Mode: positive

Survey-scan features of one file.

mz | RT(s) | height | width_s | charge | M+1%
624.628 | 954 | 7.5e1 | 5 | - | -
646.617 | 954 | 7.1e1 | 23 | 1 | 58
578.559 | 955 | 1.3e2 | 21 | - | -
580.571 | 956 | 1.3e2 | 24 | - | -
606.584 | 956 | 1.1e2 | 3 | - | -
548.509 | 956 | 8.3e1 | 28 | - | -
590.555 | 957 | 1.1e2 | 41 | - | -
618.585 | 957 | 9.0e1 | 6 | - | -
636.631 | 957 | 8.5e1 | 7 | 1 | 48
540.541 | 957 | 8.0e1 | 6 | - | -
522.501 | 957 | 7.2e1 | 7 | - | -
596.602 | 958 | 8.3e1 | 6 | - | -
592.572 | 958 | 1.3e2 | 41 | - | -
284.292 | 959 | 9.0e1 | 5 | 1 | 28
648.635 | 959 | 8.0e1 | 4 | 1 | 46
538.530 | 959 | 9.5e1 | 3 | - | -
813.498 | 959 | 9.1e1 | 6 | 1 | 49
602.561 | 959 | 8.2e1 | 5 | - | -
574.519 | 959 | 7.1e1 | 6 | - | -
638.641 | 959 | 6.9e1 | 4 | 1 | 51
588.539 | 960 | 8.9e1 | 11 | - | -
634.624 | 960 | 8.7e1 | 8 | - | -
624.628 | 960 | 7.4e1 | 3 | - | -
564.536 | 961 | 1.2e2 | 8 | - | -
644.594 | 961 | 7.2e1 | 13 | - | -
581.572 | 961 | 7.1e1 | 31 | - | -
593.577 | 961 | 7.1e1 | 5 | - | -
620.607 | 962 | 9.9e1 | 3 | - | -
616.570 | 962 | 8.2e1 | 22 | - | -
564.542 | 962 | 1.3e2 | 19 | - | -
582.584 | 962 | 9.6e1 | 11 | - | -
524.514 | 962 | 8.4e1 | 9 | - | -
310.304 | 963 | 6.1e2 | 5 | 1 | 26
574.524 | 963 | 7.6e1 | 38 | - | -
622.616 | 964 | 1.0e2 | 11 | - | -
618.588 | 965 | 1.0e2 | 31 | - | -
406.323 | 965 | 8.6e1 | 7 | - | -
660.635 | 965 | 7.3e1 | 6 | - | -
536.511 | 965 | 9.6e1 | 32 | 1 | 44
636.624 | 965 | 8.6e1 | 2 | - | -
562.525 | 966 | 9.5e1 | 57 | 1 | 46
540.539 | 966 | 8.4e1 | 19 | - | -
593.577 | 966 | 7.1e1 | 6 | - | -
606.588 | 966 | 1.3e2 | 19 | - | -
568.572 | 966 | 1.1e2 | 39 | - | -
588.535 | 966 | 7.5e1 | 5 | - | -
226.949 | 967 | 8.2e1 | 4 | - | -
636.633 | 968 | 8.3e1 | 7 | - | -
662.647 | 968 | 7.1e1 | 5 | - | -
632.602 | 969 | 8.7e1 | 36 | - | -
648.635 | 969 | 7.6e1 | 14 | - | -
638.642 | 969 | 7.0e1 | 6 | - | -
538.525 | 969 | 9.7e1 | 35 | - | -
566.556 | 970 | 1.3e2 | 31 | - | -
594.587 | 970 | 1.2e2 | 89 | - | -
554.562 | 970 | 8.2e1 | 3 | - | -
608.602 | 970 | 1.0e2 | 30 | - | -
650.641 | 971 | 7.3e1 | 22 | - | -
552.536 | 971 | 1.1e2 | 4 | - | -
622.622 | 971 | 8.5e1 | 6 | - | -
336.322 | 972 | 1.7e2 | 4 | - | -
622.612 | 972 | 8.9e1 | 10 | 1 | 49
157.082 | 972 | 7.0e1 | 30 | - | -
564.545 | 974 | 9.9e1 | 9 | - | -
522.488 | 974 | 6.9e1 | 4 | - | -
588.542 | 974 | 6.9e1 | 8 | - | -
580.568 | 974 | 1.3e2 | 14 | - | -
564.540 | 974 | 1.1e2 | 5 | - | -
576.538 | 974 | 9.2e1 | 9 | - | -
624.625 | 974 | 6.9e1 | 7 | - | -
554.553 | 975 | 8.5e1 | 5 | - | -
636.623 | 975 | 7.3e1 | 2 | - | -
662.646 | 975 | 7.2e1 | 8 | - | -
607.588 | 976 | 7.6e1 | 28 | - | -
582.583 | 976 | 9.3e1 | 13 | - | -
646.616 | 977 | 7.6e1 | 24 | - | -
636.632 | 978 | 8.1e1 | 3 | - | -
566.562 | 978 | 1.1e2 | 5 | 1 | 51
624.614 | 978 | 7.5e1 | 3 | - | -
524.510 | 978 | 7.5e1 | 15 | - | -
650.656 | 979 | 7.2e1 | 4 | - | -
632.605 | 979 | 9.6e1 | 4 | - | -
610.616 | 979 | 7.5e1 | 10 | - | -
554.553 | 981 | 8.5e1 | 14 | - | -
624.625 | 981 | 7.4e1 | 17 | - | -
576.541 | 981 | 9.6e1 | 12 | - | -
622.619 | 982 | 9.2e1 | 7 | - | -
630.586 | 982 | 8.0e1 | 23 | - | -
588.544 | 982 | 7.2e1 | 15 | - | -
664.655 | 982 | 7.0e1 | 15 | - | -
580.571 | 982 | 1.2e2 | 14 | - | -
646.623 | 982 | 8.1e1 | 5 | - | -
568.568 | 983 | 9.3e1 | 5 | - | -
550.531 | 983 | 7.6e1 | 5 | - | -
620.606 | 984 | 1.1e2 | 14 | - | -
622.620 | 985 | 9.4e1 | 14 | - | -
524.512 | 985 | 6.9e1 | 5 | 1 | 51
406.326 | 985 | 6.8e1 | 11 | - | -
634.617 | 986 | 1.0e2 | 37 | - | -
837.582 | 986 | 8.0e1 | 4 | - | -
650.639 | 986 | 7.6e1 | 6 | - | -
596.598 | 986 | 8.7e1 | 9 | - | -
793.560 | 987 | 9.4e1 | 5 | 1 | 46
648.629 | 988 | 7.4e1 | 19 | - | -
616.572 | 988 | 7.0e1 | 11 | - | -
608.597 | 989 | 9.2e1 | 4 | - | -
749.531 | 989 | 8.8e1 | 4 | - | -
636.641 | 989 | 7.6e1 | 8 | - | -
622.611 | 990 | 8.8e1 | 5 | - | -
705.504 | 990 | 8.2e1 | 3 | - | -
610.616 | 990 | 7.3e1 | 3 | - | -
536.506 | 990 | 7.2e1 | 3 | - | -
568.569 | 991 | 9.1e1 | 18 | 1 | 50
592.569 | 992 | 1.1e2 | 18 | - | -
580.565 | 993 | 1.0e2 | 9 | - | -
661.481 | 993 | 7.9e1 | 5 | - | -
644.597 | 993 | 6.9e1 | 7 | 1 | 63
564.532 | 994 | 8.3e1 | 4 | - | -
636.631 | 994 | 8.1e1 | 13 | - | -
576.536 | 994 | 7.4e1 | 7 | - | -
582.582 | 994 | 9.0e1 | 3 | - | -
590.549 | 994 | 8.2e1 | 6 | - | -
144.980 | 995 | 8.4e1 | 47 | - | -
650.637 | 996 | 7.6e1 | 5 | - | -
618.581 | 997 | 8.8e1 | 9 | - | -
582.590 | 997 | 8.2e1 | 6 | - | -
576.543 | 998 | 8.7e1 | 4 | - | -
634.611 | 998 | 8.0e1 | 9 | 1 | 62
101.069 | 999 | 1.4e2 | 94 | - | -
590.554 | 999 | 8.5e1 | 6 | - | -
158.960 | 1000 | 8.3e1 | 7 | - | -
611.176 | 1000 | 1.0e2 | 8 | - | -
582.579 | 1000 | 8.7e1 | 5 | - | -
636.623 | 1000 | 8.4e1 | 6 | - | -
413.257 | 1001 | 1.3e3 | 3 | 1 | 30
391.279 | 1001 | 2.7e2 | 4 | 1 | 28
803.538 | 1001 | 2.2e2 | 4 | - | -
804.528 | 1001 | 1.1e2 | 3 | 1 | 34
612.173 | 1001 | 7.9e1 | 9 | - | -
149.022 | 1001 | 7.4e1 | 4 | - | -
634.622 | 1002 | 8.5e1 | 4 | - | -
596.600 | 1002 | 8.9e1 | 11 | - | -
393.293 | 1003 | 4.1e2 | 4 | 1 | 25
610.173 | 1003 | 1.4e2 | 9 | - | -
632.598 | 1003 | 8.6e1 | 26 | - | -
624.197 | 1003 | 6.9e1 | 7 | - | -
590.549 | 1005 | 7.7e1 | 5 | - | -
650.645 | 1005 | 8.4e1 | 13 | - | -
660.630 | 1006 | 7.0e1 | 3 | - | -
662.650 | 1007 | 7.7e1 | 5 | - | -
590.557 | 1008 | 9.4e1 | 18 | - | -
554.558 | 1008 | 6.9e1 | 16 | - | -
536.513 | 1009 | 7.9e1 | 11 | - | -
634.617 | 1009 | 8.5e1 | 7 | - | -
608.603 | 1010 | 1.1e2 | 20 | - | -
552.538 | 1011 | 8.9e1 | 9 | 1 | 49
602.556 | 1011 | 7.5e1 | 42 | - | -
582.586 | 1012 | 9.0e1 | 16 | - | -
624.628 | 1012 | 7.6e1 | 18 | - | -
604.575 | 1012 | 9.0e1 | 6 | - | -
568.567 | 1012 | 8.5e1 | 9 | - | -
650.645 | 1013 | 8.3e1 | 12 | - | -
610.613 | 1014 | 8.3e1 | 4 | 1 | 38
393.293 | 1014 | 2.5e2 | 5 | - | -
226.950 | 1014 | 1.6e2 | 47 | - | -
596.591 | 1014 | 8.5e1 | 3 | 1 | 62
542.108 | 1014 | 7.6e1 | 5 | - | -
536.159 | 1015 | 2.3e2 | 5 | 1 | 52
594.582 | 1015 | 1.0e2 | 9 | - | -
550.527 | 1015 | 8.8e1 | 25 | - | -
554.550 | 1015 | 7.4e1 | 7 | - | -
541.109 | 1015 | 1.1e2 | 6 | - | -
616.566 | 1015 | 7.5e1 | 15 | - | -
674.643 | 1015 | 7.2e1 | 18 | 1 | 49
592.562 | 1016 | 1.0e2 | 5 | - | -
676.657 | 1016 | 7.0e1 | 10 | - | -
658.608 | 1016 | 6.8e1 | 6 | - | -
646.618 | 1017 | 8.0e1 | 6 | - | -
566.557 | 1018 | 9.9e1 | 21 | - | -
430.908 | 1018 | 9.6e1 | 31 | - | -
957.537 | 1020 | 1.2e2 | 5 | - | -
675.664 | 1021 | 2.0e2 | 4 | - | -
360.321 | 1021 | 8.0e1 | 3 | - | -
338.313 | 1021 | 2.4e3 | 2 | - | -
250.173 | 1021 | 2.9e2 | 3 | - | -
340.347 | 1021 | 2.9e2 | 4 | - | -
321.311 | 1021 | 1.8e2 | 4 | - | -
676.662 | 1021 | 1.4e2 | 29 | 1 | 34
406.323 | 1021 | 8.5e1 | 4 | - | -
250.175 | 1022 | 2.3e2 | 4 | - | -
959.556 | 1023 | 1.8e3 | 7 | 1 | 52
1027.539 | 1023 | 2.2e2 | 7 | 1 | 62
590.554 | 1023 | 1.0e2 | 7 | - | -
582.580 | 1023 | 8.0e1 | 3 | - | -
933.503 | 1023 | 2.5e2 | 8 | 1 | 53
1027.551 | 1023 | 2.1e2 | 7 | 1 | 65
954.605 | 1023 | 1.4e2 | 7 | - | -
934.503 | 1023 | 1.3e2 | 5 | 1 | 49
635.619 | 1023 | 7.2e1 | 31 | - | -
115.085 | 1023 | 6.9e1 | 52 | - | -
632.600 | 1024 | 1.0e2 | 15 | 1 | 58
593.571 | 1024 | 7.4e1 | 8 | - | -
588.546 | 1024 | 7.4e1 | 5 | - | -
893.477 | 1024 | 1.8e2 | 8 | 1 | 47
853.443 | 1024 | 1.4e2 | 8 | 1 | 53
630.584 | 1024 | 8.3e1 | 3 | - | -
664.658 | 1024 | 7.9e1 | 4 | - | -
226.947 | 1025 | 1.5e2 | 6 | - | -
608.594 | 1025 | 1.4e2 | 5 | 1 | 60
614.538 | 1025 | 7.9e1 | 3 | - | -
688.652 | 1025 | 6.8e1 | 6 | - | -
564.541 | 1026 | 1.1e2 | 50 | - | -
648.632 | 1026 | 1.1e2 | 33 | - | -
602.549 | 1026 | 8.8e1 | 20 | - | -
534.491 | 1026 | 8.4e1 | 18 | 1 | 51
634.616 | 1026 | 1.3e2 | 31 | - | -
576.539 | 1026 | 1.0e2 | 31 | - | -
590.552 | 1027 | 1.0e2 | 11 | - | -
568.565 | 1027 | 1.0e2 | 6 | - | -
650.647 | 1027 | 9.6e1 | 11 | - | -
579.554 | 1027 | 7.7e1 | 41 | - | -
649.641 | 1027 | 7.7e1 | 4 | - | -
658.619 | 1027 | 7.4e1 | 8 | - | -
610.611 | 1028 | 1.0e2 | 13 | - | -
630.587 | 1028 | 9.9e1 | 8 | - | -
621.605 | 1028 | 7.6e1 | 18 | - | -
606.585 | 1028 | 1.4e2 | 55 | - | -
660.632 | 1028 | 1.0e2 | 17 | - | -
638.638 | 1028 | 8.1e1 | 4 | - | -
792.592 | 1028 | 7.1e1 | 10 | - | -
536.507 | 1029 | 1.0e2 | 16 | - | -
624.623 | 1029 | 1.0e2 | 7 | - | -
421.322 | 1029 | 8.7e1 | 3 | - | -
614.553 | 1029 | 7.3e1 | 5 | - | -
567.557 | 1029 | 7.1e1 | 12 | - | -
563.522 | 1029 | 6.9e1 | 24 | - | -
636.627 | 1029 | 1.4e2 | 28 | - | -
630.578 | 1029 | 9.5e1 | 6 | - | -
595.587 | 1029 | 8.2e1 | 42 | - | -
579.548 | 1029 | 8.0e1 | 4 | - | -
678.675 | 1029 | 7.2e1 | 17 | - | -
618.585 | 1030 | 1.2e2 | 44 | - | -
574.523 | 1030 | 8.0e1 | 25 | - | -
581.570 | 1030 | 7.8e1 | 9 | - | -
524.506 | 1030 | 7.6e1 | 16 | - | -
588.541 | 1030 | 7.5e1 | 5 | - | -
522.493 | 1030 | 7.3e1 | 24 | - | -
692.698 | 1030 | 7.3e1 | 2 | - | -
622.615 | 1031 | 1.4e2 | 54 | - | -
616.574 | 1031 | 9.6e1 | 9 | - | -
620.600 | 1032 | 1.4e2 | 51 | - | -
604.567 | 1032 | 1.2e2 | 58 | - | -
568.569 | 1032 | 1.1e2 | 7 | - | -
592.569 | 1032 | 1.4e2 | 26 | - | -
635.610 | 1032 | 7.2e1 | 4 | - | -
647.620 | 1032 | 7.1e1 | 28 | - | -
610.612 | 1033 | 1.2e2 | 25 | - | -
582.583 | 1033 | 1.1e2 | 10 | - | -
674.646 | 1033 | 8.9e1 | 7 | - | -
548.509 | 1033 | 8.0e1 | 26 | 1 | 58
594.584 | 1033 | 1.5e2 | 31 | - | -
606.590 | 1033 | 1.4e2 | 8 | - | -
648.626 | 1033 | 1.3e2 | 7 | 1 | 50
550.524 | 1033 | 1.0e2 | 31 | - | -
652.651 | 1033 | 9.1e1 | 10 | - | -
605.569 | 1033 | 7.5e1 | 20 | - | -
552.540 | 1034 | 1.1e2 | 13 | - | -
660.635 | 1034 | 1.0e2 | 19 | - | -
538.525 | 1034 | 1.0e2 | 41 | - | -
593.575 | 1034 | 9.0e1 | 8 | - | -
421.324 | 1035 | 2.1e2 | 13 | 1 | 35
644.599 | 1036 | 1.0e2 | 29 | - | -
566.889 | 1036 | 7.7e1 | 3 | - | -
685.426 | 1036 | 1.3e3 | 7 | 1 | 47
694.487 | 1036 | 4.7e2 | 6 | 1 | 56
763.506 | 1036 | 4.5e2 | 6 | - | -
708.502 | 1036 | 4.4e2 | 6 | 1 | 48
742.487 | 1036 | 3.3e2 | 7 | 1 | 55
663.447 | 1036 | 3.0e2 | 6 | 1 | 51
701.405 | 1036 | 8.2e1 | 7 | 1 | 54
588.546 | 1036 | 8.0e1 | 4 | - | -
680.475 | 1036 | 8.0e1 | 4 | - | -
526.524 | 1036 | 7.6e1 | 15 | - | -
688.659 | 1036 | 7.3e1 | 17 | - | -
764.518 | 1037 | 3.6e2 | 6 | 1 | 42
552.535 | 1037 | 1.1e2 | 17 | - | -
646.622 | 1037 | 9.4e1 | 4 | - | -
751.511 | 1037 | 1.1e2 | 7 | - | -
652.662 | 1037 | 7.2e1 | 5 | - | -
690.674 | 1037 | 7.2e1 | 20 | - | -
524.516 | 1038 | 8.4e1 | 3 | - | -
736.538 | 1038 | 7.0e1 | 7 | - | -
568.563 | 1038 | 9.4e1 | 4 | 1 | 51
265.962 | 1038 | 8.0e1 | 10 | - | -
658.614 | 1038 | 7.7e1 | 13 | - | -
362.924 | 1039 | 8.7e1 | 25 | - | -
630.578 | 1039 | 7.8e1 | 5 | - | -
430.911 | 1040 | 1.3e2 | 26 | - | -
630.592 | 1040 | 9.5e1 | 5 | - | -
540.543 | 1040 | 8.8e1 | 15 | - | -
650.649 | 1041 | 1.1e2 | 12 | - | -
633.599 | 1041 | 7.0e1 | 10 | - | -
582.584 | 1041 | 1.2e2 | 16 | - | -
562.524 | 1041 | 1.1e2 | 67 | - | -
664.664 | 1041 | 1.0e2 | 13 | - | -
538.518 | 1041 | 8.9e1 | 3 | - | -
265.957 | 1041 | 7.4e1 | 10 | - | -
607.577 | 1042 | 8.6e1 | 10 | - | -
524.507 | 1042 | 7.8e1 | 14 | - | -
621.606 | 1042 | 7.3e1 | 3 | - | -
568.569 | 1042 | 9.8e1 | 11 | - | -
660.626 | 1042 | 8.6e1 | 3 | - | -
692.687 | 1042 | 7.2e1 | 3 | - | -
604.570 | 1043 | 1.2e2 | 29 | - | -
576.538 | 1043 | 1.1e2 | 21 | - | -
536.508 | 1043 | 8.7e1 | 9 | 1 | 52
567.554 | 1043 | 6.9e1 | 7 | - | -
644.599 | 1043 | 8.6e1 | 13 | - | -
634.611 | 1044 | 1.2e2 | 7 | 1 | 64
680.666 | 1044 | 7.3e1 | 7 | - | -
634.618 | 1044 | 1.3e2 | 8 | - | -
632.601 | 1044 | 1.2e2 | 46 | - | -
616.567 | 1044 | 1.0e2 | 19 | - | -
554.554 | 1045 | 1.0e2 | 47 | - | -
534.493 | 1045 | 7.1e1 | 16 | 1 | 51
624.633 | 1045 | 1.0e2 | 5 | - | -
630.582 | 1045 | 9.1e1 | 16 | - | -
621.600 | 1045 | 7.2e1 | 12 | - | -
566.883 | 1045 | 7.2e1 | 12 | - | -
608.602 | 1046 | 1.5e2 | 24 | - | -
578.555 | 1046 | 1.4e2 | 93 | - | -
646.618 | 1046 | 1.1e2 | 13 | - | -
606.586 | 1046 | 1.3e2 | 13 | - | -
632.592 | 1046 | 1.0e2 | 5 | - | -
421.321 | 1047 | 8.3e1 | 8 | - | -
593.569 | 1047 | 8.0e1 | 28 | - | -
581.574 | 1047 | 7.1e1 | 6 | - | -
658.607 | 1047 | 7.0e1 | 2 | - | -
794.559 | 1048 | 1.6e2 | 4 | - | -
725.403 | 1048 | 1.0e2 | 3 | - | -
933.481 | 1048 | 9.9e1 | 4 | 1 | 59
726.441 | 1048 | 8.6e1 | 3 | - | -
797.488 | 1049 | 1.1e4 | 2 | - | -
798.509 | 1049 | 5.5e3 | 3 | 1 | 32
771.453 | 1049 | 1.3e3 | 3 | 1 | 46
792.550 | 1049 | 9.4e2 | 3 | - | -
731.423 | 1049 | 9.3e2 | 3 | 1 | 39
865.490 | 1049 | 8.5e2 | 3 | 1 | 53
1572.022 | 1049 | 4.4e2 | 2 | 1 | 103
806.561 | 1049 | 3.5e2 | 2 | - | -
813.477 | 1049 | 3.3e2 | 3 | 1 | 44
753.390 | 1049 | 3.1e2 | 3 | - | -
613.479 | 1049 | 1.9e2 | 3 | - | -
833.455 | 1049 | 1.6e2 | 3 | - | -
1001.462 | 1049 | 1.4e2 | 4 | 1 | 52
754.406 | 1049 | 1.4e2 | 2 | - | -
608.595 | 1049 | 1.3e2 | 8 | - | -
747.407 | 1049 | 8.0e1 | 3 | - | -
691.391 | 1049 | 7.7e2 | 3 | 1 | 35
904.496 | 1049 | 9.5e1 | 4 | - | -
839.438 | 1049 | 9.0e1 | 4 | 1 | 49
650.640 | 1050 | 9.8e1 | 9 | - | -
620.601 | 1050 | 1.3e2 | 11 | - | -
588.536 | 1050 | 8.9e1 | 21 | - | -
678.674 | 1050 | 8.2e1 | 12 | - | -
606.585 | 1051 | 1.3e2 | 20 | - | -
638.643 | 1051 | 9.6e1 | 16 | - | -
634.614 | 1051 | 1.2e2 | 18 | - | -
648.630 | 1051 | 1.1e2 | 9 | - | -
582.588 | 1051 | 9.9e1 | 6 | - | -
564.538 | 1052 | 1.1e2 | 4 | - | -
538.527 | 1052 | 1.1e2 | 11 | - | -
674.640 | 1052 | 8.1e1 | 23 | - | -
692.690 | 1052 | 7.0e1 | 9 | - | -
592.575 | 1052 | 1.3e2 | 8 | - | -
662.647 | 1052 | 1.1e2 | 52 | - | -
605.568 | 1052 | 7.6e1 | 17 | - | -
578.559 | 1053 | 1.2e2 | 9 | - | -
690.677 | 1053 | 8.0e1 | 8 | - | -
596.597 | 1053 | 1.3e2 | 42 | - | -
636.631 | 1053 | 1.2e2 | 39 | - | -
552.543 | 1053 | 1.1e2 | 6 | - | -
607.576 | 1053 | 7.6e1 | 9 | - | -
664.659 | 1053 | 7.4e1 | 6 | - | -
566.555 | 1054 | 1.1e2 | 5 | - | -
171.183 | 1056 | 1.1e2 | 3 | - | -
903.730 | 1056 | 8.3e1 | 17 | - | -
265.963 | 1056 | 8.2e1 | 7 | - | -
562.531 | 1056 | 7.8e1 | 5 | - | -
158.962 | 1058 | 1.5e2 | 18 | - | -
974.799 | 1058 | 8.1e1 | 10 | - | -
265.960 | 1058 | 7.7e1 | 18 | - | -
702.851 | 1059 | 1.6e2 | 8 | - | -
566.881 | 1059 | 1.6e2 | 12 | - | -
770.839 | 1059 | 1.5e2 | 5 | - | -
838.822 | 1059 | 1.3e2 | 11 | - | -
498.899 | 1059 | 1.3e2 | 7 | - | -
906.813 | 1059 | 1.1e2 | 8 | - | -
1042.800 | 1059 | 8.3e1 | 5 | - | -
430.908 | 1059 | 2.4e2 | 12 | - | -
